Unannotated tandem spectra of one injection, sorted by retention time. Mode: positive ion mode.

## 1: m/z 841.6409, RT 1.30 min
692.5469:100
841.6352:80
184.0774:77
700.5549:63
185.0913:10
193.9459:10
278.2268:10
468.3464:10
487.5264:10
761.6683:10
782.5326:10
784.6334:10
807.5681:10
341.0299:5
365.9884:5
367.2451:5
388.9487:5
395.0674:5
397.3305:5
404.7746:5
415.3354:5
416.3327:5

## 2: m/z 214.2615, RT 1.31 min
214.2624:100
57.0713:58
46.0673:43
95.0877:43
43.0535:29
71.0855:29
79.0535:29
136.1670:29
188.8094:29
41.0433:14
42.0351:14
50.0572:14
63.9256:14
67.0529:14
72.0473:14
72.9640:14
77.0385:14
81.0717:14
85.0989:14
87.0311:14
99.1090:14
109.1035:14

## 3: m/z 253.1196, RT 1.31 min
157.0765:100
145.0871:75
69.0446:50
81.0464:50
109.1006:50
117.0619:50
119.0500:50
162.1025:50
185.0779:50
197.0663:50
209.0793:50
210.1047:50
225.1141:50
102.0646:25
103.0495:25
105.9457:25
106.0701:25
107.1017:25
111.0336:25
111.9358:25
123.0453:25
125.0095:25

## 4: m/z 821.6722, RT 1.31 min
184.0793:100
680.5865:28
185.0760:13
803.5753:6
191.9586:4
337.1868:4
384.3421:4
590.5070:4
638.4586:4
679.5933:4
704.5593:4
762.5024:4
794.5454:4
186.0734:2
188.0783:2
223.1007:2
225.2850:2
229.1064:2
235.1099:2
253.1143:2
346.8158:2
415.4156:2

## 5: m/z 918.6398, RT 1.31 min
918.6454:100
821.6308:36
184.0793:16
680.5975:16
276.8034:10
349.9478:10
438.5114:10
470.2553:10
471.4873:10
890.3447:10
415.8482:5
421.1266:5
424.7278:5
432.4552:5
442.0559:5
442.7713:5
443.2830:5
444.6541:5
450.3413:5
455.1797:5
462.8576:5
464.3736:5

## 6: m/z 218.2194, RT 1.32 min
145.0805:100
147.0593:32
118.0662:15
157.0802:13
70.0656:10
88.0753:8
130.0724:8
146.0674:8
55.0573:5
58.9962:5
91.0572:5
106.0920:5
114.1338:5
144.0869:5
156.0550:5
173.0792:5
43.0535:3
57.0703:3
65.0395:3
87.0312:3
95.0892:3
100.0797:3

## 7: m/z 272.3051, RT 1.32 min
57.0724:100
145.0839:100
71.0856:60
44.0505:40
62.0629:40
69.0704:40
85.1029:40
146.0657:40
147.0695:40
166.0558:40
200.2079:40
272.3071:40
43.0203:20
58.0694:20
65.9642:20
70.0667:20
75.0325:20
88.0846:20
95.0892:20
100.0797:20
104.0779:20
117.0757:20

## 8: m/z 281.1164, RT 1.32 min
123.0813:100
122.0762:21
150.0294:16
165.0829:13
151.0311:11
81.0478:8
136.0672:8
149.0292:8
97.0673:5
130.0740:5
248.9929:5
265.0418:5
99.1259:3
104.1367:3
107.0742:3
109.0259:3
110.0747:3
113.0927:3
121.0751:3
129.9170:3
132.0788:3
133.0529:3

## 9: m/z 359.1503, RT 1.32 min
243.0961:100
117.0605:72
285.1143:72
45.0344:43
342.1108:43
59.0513:29
71.0513:29
73.0313:29
99.0490:29
123.0876:29
325.6667:29
341.2198:29
117.8800:14
122.0901:14
124.0875:14
129.1253:14
137.0624:14
138.1802:14
147.0985:14
149.0309:14
151.9393:14
152.0484:14

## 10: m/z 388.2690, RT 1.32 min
89.0607:100
133.0870:61
45.0344:36
129.0614:22
177.1183:12
87.0470:7
111.0455:7
71.0880:5
283.1907:5
57.0703:3
67.0576:3
79.0561:3
83.0502:3
91.0585:3
95.0892:3
101.0677:3
221.8286:3
371.2423:3
110.0717:2
112.1174:2
114.0152:2
117.0879:2

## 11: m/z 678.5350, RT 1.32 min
184.0795:100
678.5321:36
86.0963:2
125.0034:1
676.4434:1

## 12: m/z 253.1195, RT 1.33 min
253.1191:100
69.0458:37
157.0855:23
197.0725:23
81.0465:17
145.0788:17
173.0737:17
236.0917:17
43.0222:11
55.0573:11
57.0756:11
101.0634:11
102.0648:11
130.0724:11
137.9837:11
139.1417:11
141.0680:11
147.0917:11
150.1516:11
165.0306:11
185.0781:11
196.0636:11

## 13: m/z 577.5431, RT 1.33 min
577.5374:100
265.2592:8
239.2441:6
71.0892:5
83.0860:5
95.0919:5
97.1047:5
109.1066:5
123.1187:5
57.0734:3
67.0553:3
81.0743:3
85.1055:3
99.0854:3
111.1196:3
115.9592:3
121.1061:3
130.0163:3
135.1213:3
149.1339:3
151.1573:3
165.1696:3

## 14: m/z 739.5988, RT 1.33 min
598.5192:100
597.5122:7
184.0814:4
311.2767:3
312.2842:3
314.2841:2
313.2883:2
331.3008:2
434.2872:2
549.5058:2
550.5078:2
577.5475:2
599.5442:2
91.0545:1
185.0800:1
203.1838:1
204.1947:1
214.8823:1
215.1502:1
235.9168:1
237.2267:1
269.2407:1

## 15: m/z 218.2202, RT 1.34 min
145.0803:100
147.0590:34
118.0676:10
157.0799:9
218.2177:7
88.0765:5
130.0690:5
70.0654:5
146.0654:4
87.0297:4
106.0889:3
91.0557:3
173.0789:3
128.0509:3
144.0816:3
95.0890:2
43.0544:2
58.9950:2
57.0723:2
41.0396:1
55.0562:1
71.0879:1

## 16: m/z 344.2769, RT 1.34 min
89.0618:100
45.0334:43
133.0884:31
98.9859:30
327.0955:8
240.2773:7
145.0836:7
177.1142:7
95.0849:5
81.0704:4
87.0284:4
55.0562:3
58.9950:3
67.0564:3
69.0749:3
73.0648:3
76.0205:3
80.8782:3
83.0859:3
86.0975:3
97.1031:3
105.0031:3

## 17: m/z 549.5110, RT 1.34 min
549.5081:100
71.0879:8
85.1054:8
95.0890:8
137.1362:8
57.0755:5
66.0657:5
67.0552:5
81.0742:5
83.0897:5
89.1175:5
111.1238:5
113.1089:5
121.1043:5
123.1201:5
133.0884:5
135.1260:5
167.8077:5
211.2142:5
237.2393:5
373.3160:5
374.3648:5

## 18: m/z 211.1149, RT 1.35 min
70.0666:100
114.0570:57
98.0624:54
86.0610:31
68.0509:18
194.0828:11
58.0661:7
98.9873:7
110.0995:7
122.0635:7
134.0662:7
140.1113:7
149.9981:7
41.0396:4
42.9493:4
52.8953:4
59.0512:4
77.0582:4
82.0299:4
84.0469:4
93.0716:4
95.0917:4

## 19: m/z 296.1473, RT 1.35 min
164.0982:100
150.0824:11
136.0653:7
59.0512:3
87.0455:3
149.0289:3
57.0351:2
73.0300:2
81.0717:2
91.0557:2
97.0325:2
115.0467:2
117.0101:2
137.0671:2
161.1394:2
109.0947:1
124.9608:1
133.0478:1
134.1036:1
135.0574:1
143.1317:1
147.1085:1

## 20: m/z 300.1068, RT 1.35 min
136.0637:100
45.0343:61
89.0605:53
133.0900:16
164.0964:14
137.0655:9
138.0710:9
57.0702:5
61.0100:5
97.0297:5
135.1162:5
282.3016:5
56.0523:4
63.0086:4
67.0909:4
70.0690:4
71.0867:4
77.0224:4
79.0584:4
81.0691:4
87.0481:4
147.0318:4

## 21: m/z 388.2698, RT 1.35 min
89.0605:100
133.0900:49
129.0580:44
45.0353:44
87.0520:9
111.0453:9
147.0676:9
177.1217:9
71.0855:7
101.0661:7
136.0653:7
41.0387:5
57.0744:5
327.2125:5
123.9057:2
127.9317:2
145.8854:2
151.0775:2
153.1175:2
158.0908:2
175.1038:2
187.1022:2

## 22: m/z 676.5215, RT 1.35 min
184.0792:100
676.5153:36
535.4886:14
292.0851:4
570.1769:4
623.6028:4
64.0290:2
121.0857:2
126.0424:2
129.0612:2
162.0773:2
172.0487:2
172.8257:2
173.0105:2
177.1199:2
220.1006:2
225.1119:2
250.1781:2
274.7076:2
311.2613:2
314.9990:2
323.3370:2

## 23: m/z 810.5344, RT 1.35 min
184.0811:100
185.0816:8
186.0791:3
86.0975:2
125.0063:1

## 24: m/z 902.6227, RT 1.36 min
902.6276:100
847.6230:32
603.5869:25
884.6425:19
70.9505:13
117.0589:13
120.0858:13
184.0812:13
237.8178:13
327.6552:13
442.3515:13
476.9779:13
498.9404:13
578.0029:13
601.5342:13
627.5648:13
630.6490:13
631.5741:13
658.5355:13
690.4406:13
720.1631:13
731.5714:13

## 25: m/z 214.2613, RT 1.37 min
214.2604:100
46.0654:77
57.0702:72
43.0544:66
71.0891:33
41.0406:22
41.9258:22
95.0877:22
96.0453:22
154.1646:22
88.9850:11
92.9768:11
95.8746:11
96.8859:11
98.0694:11
99.0307:11
100.0023:11
103.0238:11
105.9385:11
107.0523:11
108.0609:11
109.0698:11

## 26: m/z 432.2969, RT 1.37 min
133.0901:100
89.0592:93
45.0344:31
177.1237:31
165.0972:12
184.0736:12
239.1569:12
301.2105:12
348.1651:12
415.2639:12
135.9343:6
139.0504:6
141.0428:6
147.0694:6
147.9535:6
155.0208:6
155.9987:6
160.1794:6
168.0574:6
170.9722:6
175.1039:6
181.0601:6

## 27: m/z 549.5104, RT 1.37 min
549.5151:100
81.0717:12
239.2482:12
57.0702:8
71.0867:8
83.0911:8
95.0877:8
123.1155:8
135.1228:8
192.1144:8
237.2222:8
342.3055:8
360.2041:8
457.4043:8
160.8346:4
165.1261:4
189.8963:4
195.1868:4
197.0328:4
198.8935:4
201.1594:4
204.9040:4

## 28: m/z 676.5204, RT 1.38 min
184.0774:100
676.5268:28
535.4955:13
86.1040:2
241.1474:2
340.8042:2
413.0844:2
468.3313:2
549.5052:2
558.6287:2

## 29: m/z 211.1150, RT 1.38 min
70.0655:100
98.0626:87
86.0611:74
114.0572:68
211.1145:65
68.0533:30
134.0599:10
58.0683:6
150.0603:6
194.0772:6
41.0415:5
43.0176:5
55.0573:5
59.0502:5
82.0682:5
98.9916:5
152.0796:5
163.0883:5
184.0909:5
44.0505:3
60.0555:3
79.0548:3

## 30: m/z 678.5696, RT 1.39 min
184.0795:100
86.1002:1

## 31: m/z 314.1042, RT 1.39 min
97.0285:100
136.0639:98
70.0691:26
69.0692:10
81.0693:10
86.1002:10
95.0905:10
98.0667:10
123.0797:10
146.1268:10
164.0589:10
194.1203:10
252.1429:10
257.1191:10
269.1138:10
123.8731:5
130.0660:5
131.0809:5
132.0110:5
132.9362:5
137.1381:5
138.8335:5

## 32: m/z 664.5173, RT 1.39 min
608.4100:100
184.0776:77
664.5074:58
552.3491:37
496.3011:14
523.4921:14
551.3719:14
607.4260:14
115.9108:9
198.1847:9
367.0892:9
473.7732:9
495.2779:9
613.2067:9
632.4508:9
646.4598:9
178.8526:5
201.0898:5
208.1701:5
211.0736:5
214.0425:5
217.9234:5

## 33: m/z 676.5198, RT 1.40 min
184.0795:100
676.5164:36
535.4830:8
86.0989:2
71.0714:1
104.1109:1
122.1274:1
125.0034:1
185.0895:1
215.1481:1
259.2078:1
331.9355:1
357.8903:1
383.2082:1
468.3256:1
523.4182:1
546.5775:1
558.3004:1
582.7739:1
664.4749:1

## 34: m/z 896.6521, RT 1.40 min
184.0814:100
676.5127:80
878.6177:60
171.1285:40
535.4993:40
850.6091:40
879.5927:40
887.2912:40
171.8076:20
174.9386:20
217.1067:20
219.8175:20
221.0109:20
223.8783:20
226.0769:20
230.1757:20
238.2560:20
240.0751:20
248.7290:20
250.7812:20
254.7629:20
437.0416:20

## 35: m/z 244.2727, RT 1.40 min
130.0691:100
57.0702:95
71.0879:83
62.0618:61
43.0544:31
85.1029:29
44.0505:28
244.2740:23
41.0415:8
74.0231:8
93.0730:8
144.0733:7
81.0743:5
55.0552:3
60.0457:3
80.0538:3
91.0558:3
95.0836:3
97.0644:3
100.0796:3
112.0414:3
114.0631:3

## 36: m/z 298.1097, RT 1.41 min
136.0671:100
61.0112:4
75.0276:2
97.0312:1

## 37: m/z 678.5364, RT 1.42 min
184.0794:100
678.5353:40
86.0976:2

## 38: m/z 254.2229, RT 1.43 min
45.0363:100
59.0513:100
69.0458:100
87.0482:100
57.0692:66
82.0669:66
83.0886:66
109.0699:66
126.8596:66
157.0749:66
158.0787:66
110.0864:34
111.0751:34
112.0771:34
113.0657:34
114.1307:34
117.0514:34
118.0738:34
118.9796:34
120.0181:34
121.0658:34
127.0575:34

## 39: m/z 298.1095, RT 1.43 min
136.0655:100
61.0123:4
75.0264:2
97.0312:1
145.0348:1

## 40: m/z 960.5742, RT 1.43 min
136.0671:100
298.1040:17
75.0276:2
97.0312:2
298.3588:2
61.0156:2
119.0363:2
125.1307:2
145.0314:2
237.0470:2
271.7901:2
299.0827:2
316.7754:2
477.2053:2
513.1861:2
560.4142:2
574.0535:2
831.6157:2
831.9116:2
840.2909:2
857.4636:2
863.3668:2

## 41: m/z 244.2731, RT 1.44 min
57.0713:100
71.0868:95
130.0692:75
62.0607:66
85.1029:50
43.0544:37
44.0514:30
144.0716:12
41.0388:11
56.0503:11
117.0590:8
74.0267:6
81.0705:6
53.0406:4
55.0563:4
69.0750:4
100.0768:4
107.0000:4
113.0418:4
124.0358:4
135.1180:4
143.0647:4

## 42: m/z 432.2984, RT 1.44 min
89.0620:100
133.0918:54
45.0344:23
177.1163:21
415.2698:5
87.0469:4
184.0756:4
73.0673:3
175.1021:3
327.2180:3
132.0804:2
137.9936:2
175.2044:2
192.1515:2
194.1339:2
202.8914:2
206.0464:2
230.9375:2
235.8088:2
265.1767:2
289.0049:2
299.7903:2

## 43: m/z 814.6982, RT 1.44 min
184.0794:100
673.5403:16
185.0857:6
796.5914:6
755.5375:4
757.5901:4
812.0799:4
57.9441:2
89.9261:2
114.9294:2
135.0804:2
186.0812:2
189.0356:2
249.1924:2
290.8714:2
459.2368:2
503.3610:2
587.1688:2
631.3414:2
680.1472:2
708.5944:2
751.2981:2

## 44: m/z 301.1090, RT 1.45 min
137.0673:100
136.0655:93
89.0633:9
150.0603:9
283.2970:9
60.0457:7
63.0064:7
69.0750:7
138.0695:7
45.0354:4
64.0133:4
77.0250:4
97.0312:4
97.9346:4
119.0363:4
133.1096:4
146.0622:4
148.0374:4
176.1134:4
188.0765:4
216.9079:4
222.0882:4

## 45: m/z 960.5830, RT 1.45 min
298.1089:100
942.6460:12
82.0389:8
95.0466:8
126.1609:8
127.1035:8
130.1012:8
136.0655:8
143.1538:8
147.0814:8
152.0449:8
168.0885:8
171.0623:8
177.8316:8
184.0756:8
186.9123:8
281.9597:8
288.7326:8
311.1452:8
313.3678:8
355.6737:8
359.9457:8

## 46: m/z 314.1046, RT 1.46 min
136.0671:100
97.0312:52
164.0642:32
70.0667:23
141.1097:14
143.0210:11
182.0582:11
58.8969:7
60.0457:7
61.0134:7
69.0330:7
71.9401:7
83.0886:7
93.0731:7
119.0900:7
123.1203:7
137.0690:7
150.0276:7
178.0790:7
189.0974:7
190.0785:7
226.0578:7

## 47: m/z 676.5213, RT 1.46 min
184.0795:100
676.5163:34
535.4829:5
125.0049:1

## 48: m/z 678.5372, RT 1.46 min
184.0795:100
678.5355:36
86.0976:1

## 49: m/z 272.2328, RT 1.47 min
57.0713:100
62.0618:73
95.0877:62
69.0715:54
75.0288:52
71.0879:51
109.1050:51
81.0717:39
83.0872:36
121.1044:36
44.0496:30
135.1195:30
43.0535:27
208.2125:26
85.1015:25
67.0576:24
97.1018:21
93.0716:19
191.1883:18
79.0572:16
107.0843:15
152.1453:15

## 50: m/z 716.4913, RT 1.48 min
575.5256:100
184.0793:60
86.0975:1

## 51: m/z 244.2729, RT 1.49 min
57.0713:100
71.0868:73
43.0563:54
62.0618:47
130.0709:32
44.0496:31
85.1017:27
41.0406:13
244.2721:11
74.0231:5
55.0542:4
56.0535:2
58.9952:2
71.9235:2
93.0691:2
128.0528:2
132.0514:2
143.0648:2
112.0817:1
113.0449:1
114.0452:1
115.8927:1

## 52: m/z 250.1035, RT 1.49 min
136.0656:100
67.0185:2
119.0364:2
97.0313:1

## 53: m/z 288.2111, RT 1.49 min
136.0672:100
184.2093:51
88.0767:38
106.0891:38
242.2052:38
55.0563:30
70.0691:30
83.0848:30
75.0472:23
81.0706:23
87.0286:23
95.0878:23
102.0605:23
271.1859:23
41.0433:15
43.0554:15
57.0724:15
58.9941:15
69.0762:15
71.0880:15
76.0231:15
91.0559:15

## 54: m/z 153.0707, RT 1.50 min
107.0626:100
80.0514:41
135.0576:14
65.0395:11
92.0536:6
44.0142:4
53.0386:3
108.0464:2
90.0342:2
43.0296:1
118.0342:1
153.0726:1
63.0255:1
136.0443:1

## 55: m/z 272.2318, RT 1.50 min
57.0724:100
95.0892:100
109.1037:96
62.0607:90
69.0716:78
67.0553:77
208.2148:74
71.0868:67
135.1230:54
44.0505:53
81.0706:51
83.0873:50
75.0252:48
121.1046:39
85.1055:38
138.1307:38
97.1033:37
111.1181:36
93.0718:35
43.0545:33
152.1472:30
107.0932:25

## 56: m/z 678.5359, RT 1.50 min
184.0796:100
678.5360:39
86.0963:1

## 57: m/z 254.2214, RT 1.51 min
87.0470:100
69.0728:73
152.1473:53
55.0542:51
95.0906:47
100.0755:47
59.0481:44
45.0345:40
81.0719:40
93.0691:31
109.1052:31
158.0824:31
237.0927:31
41.0397:24
43.0554:24
56.0483:24
57.0735:24
71.0869:24
73.0314:24
83.0899:24
107.0874:24
121.1077:24

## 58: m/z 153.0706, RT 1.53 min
107.0627:100
80.0514:44
135.0577:17
65.0395:11
92.0496:5
44.0133:5
108.0465:4
53.0396:3
90.0355:2
118.0358:1

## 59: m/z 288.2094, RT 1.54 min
184.2094:100
69.0716:54
58.9963:52
71.0857:50
106.0892:47
83.0874:41
87.0287:34
85.1017:31
242.2054:31
95.0865:30
57.0714:24
67.0542:24
81.0744:23
109.1023:23
116.0547:23
55.0542:22
270.2889:22
70.0656:21
88.0807:21
76.0243:20
97.1048:16
101.0466:16

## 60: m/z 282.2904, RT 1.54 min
97.1075:100
211.1596:100
223.9900:100
264.2830:100
67.0577:50
71.0762:50
73.0302:50
81.0744:50
82.0479:50
87.8909:50
99.0840:50
123.0846:50
124.0891:50
151.9532:50
206.0850:50
252.2682:50
255.8343:50
276.1263:50
183.0952:43
184.8241:43
187.9515:43
189.1479:43

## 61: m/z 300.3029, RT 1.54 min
136.0673:100
282.2929:29
137.0659:24
56.0514:16
264.2875:12
67.0588:10
69.0728:10
60.0436:7
63.0076:7
70.0668:7
83.0887:7
97.1020:7
138.0747:7
252.2883:7
43.0176:5
55.0532:5
79.0561:5
81.0706:5
84.0870:5
86.0625:5
95.0892:5
107.0874:5

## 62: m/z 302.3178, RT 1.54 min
60.0436:100
95.0865:58
136.0690:58
284.2988:58
67.0554:29
88.0780:29
97.1034:29
107.0903:29
109.1052:29
240.2692:29
254.2923:29
41.0398:14
52.9680:14
57.0746:14
66.9266:14
72.9462:14
79.0561:14
81.0744:14
83.0964:14
85.0887:14
87.0274:14
102.1217:14

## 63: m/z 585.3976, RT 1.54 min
59.0092:100
64.9512:100
85.0771:100
88.0886:100
88.8818:100
89.0541:100
127.8256:100
136.8816:100
137.0708:100
138.9960:100
151.8562:100
161.1416:100
184.1808:100
195.0242:100
210.1316:100
216.1141:100
228.2546:100
254.2497:100
266.3134:100
285.2855:100
299.1584:100
309.2520:100

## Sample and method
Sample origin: Homo sapiens
Acquired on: ABI Sciex 6600 TripleTOF
Preparation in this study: Cells extracted with acetonitrile:methanol:water 2:2:1 with labeled internal standards, homogenized, sonicated, dried, reconstituted in 50% acetonitrile; HILIC (BEH Amide) UPLC with TripleTOF 6600 IDA, positive mode.
Material: breast cancer cells
Genotype: YEATS9 knockdown
Strain: MCF-7
This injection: sample source: MCF-7 cell
Title: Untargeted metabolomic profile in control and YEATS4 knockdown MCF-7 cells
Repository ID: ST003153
